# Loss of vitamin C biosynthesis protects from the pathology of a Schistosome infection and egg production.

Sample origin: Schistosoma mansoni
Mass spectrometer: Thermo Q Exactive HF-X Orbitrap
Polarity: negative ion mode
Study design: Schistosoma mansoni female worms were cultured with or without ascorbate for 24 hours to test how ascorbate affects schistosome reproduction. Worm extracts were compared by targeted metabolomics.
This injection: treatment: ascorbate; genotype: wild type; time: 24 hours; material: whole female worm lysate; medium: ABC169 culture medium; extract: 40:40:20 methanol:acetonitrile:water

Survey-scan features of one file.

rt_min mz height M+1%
9.09 283.261 1.4e5 -
9.09 364.945 1.3e5 -
9.09 196.951 1.1e5 -
9.09 156.067 1.1e5 -
9.11 176.936 2.2e6 -
9.11 174.947 1.7e6 -
9.11 326.989 1.6e6 -
9.11 178.973 8.6e5 -
9.11 334.880 4.6e5 -
9.11 292.924 4.0e5 -
9.11 386.956 3.5e5 -
9.11 314.880 2.8e5 -
9.11 232.902 2.8e5 -
9.11 425.857 2.6e5 -
9.11 198.918 1.7e5 -
9.11 330.880 1.1e5 -
9.11 279.233 9.0e4 -
9.11 127.897 8.5e4 -
9.13 254.913 1.1e6 -
9.13 322.045 9.7e5 11
9.13 459.031 6.2e5 -
9.13 489.042 5.4e5 13
9.13 112.040 4.3e5 -
9.13 135.030 4.3e5 -
9.13 508.012 4.1e5 28
9.13 196.895 3.0e5 -
9.13 289.116 2.7e5 -
9.13 360.116 1.3e5 -
9.13 158.926 1.3e5 -
9.13 132.946 1.1e5 -
9.13 262.996 9.9e4 -
9.13 187.098 9.2e4 -
9.13 420.022 8.4e4 -
9.15 347.040 9.5e5 11
9.15 545.981 5.8e5 15
9.15 236.903 5.5e5 -
9.15 463.978 2.9e5 -
9.15 561.955 2.1e5 -
9.15 408.012 1.9e5 -
9.15 190.018 1.6e5 -
9.15 339.200 1.6e5 -
9.17 357.000 1.0e6 12
9.17 427.019 3.8e5 -
9.17 523.999 3.1e5 -
9.17 255.230 1.9e5 -
9.17 853.053 1.6e5 -
9.17 643.958 1.4e5 -
9.17 271.105 1.1e5 -
9.17 106.507 1.0e5 -
9.17 565.955 1.0e5 -
9.17 258.944 9.9e4 -
9.17 352.862 9.6e4 -
9.17 123.009 9.1e4 -
9.17 80.963 8.9e4 -
9.19 425.863 2.1e5 -
9.19 78.946 1.8e5 -
9.19 686.052 1.4e5 -
9.19 213.186 1.2e5 -
9.19 583.937 9.9e4 -
9.21 448.004 6.8e5 15
9.21 504.000 3.8e5 -
9.21 519.052 3.2e5 -
9.21 416.966 2.9e5 -
9.21 378.981 2.4e5 -
9.21 925.245 2.3e5 40
9.21 325.184 2.2e5 -
9.21 567.963 1.4e5 -
9.21 387.010 1.2e5 -
9.21 708.034 8.7e4 -
9.22 179.056 2.1e6 -
9.22 175.025 1.2e6 7
9.22 337.000 2.9e5 -
9.22 426.040 1.8e5 -
9.22 213.035 1.7e5 -
9.22 200.943 9.0e4 -
9.24 139.043 8.8e5 -
9.24 165.059 6.3e5 12
9.24 316.954 3.3e5 -
9.24 181.014 3.0e5 -
9.24 77.040 1.3e5 -
9.24 207.015 1.2e5 -
9.24 160.025 1.2e5 -
9.24 414.977 1.1e5 -
9.24 173.082 1.0e5 -
9.24 197.013 8.5e4 -
9.24 116.934 8.3e4 -
9.26 115.004 1.2e6 -
9.26 179.014 3.6e5 -
9.26 96.972 1.5e5 -
9.26 312.891 1.4e5 -
9.26 324.946 1.1e5 -
9.26 253.218 1.0e5 -
9.26 164.035 9.2e4 -
9.26 401.030 9.0e4 -
9.26 260.976 8.5e4 -
9.28 114.056 2.2e6 -
9.28 252.924 3.2e5 -
9.28 234.914 2.8e5 -
9.28 283.256 9.2e4 -
9.30 165.015 3.7e5 -
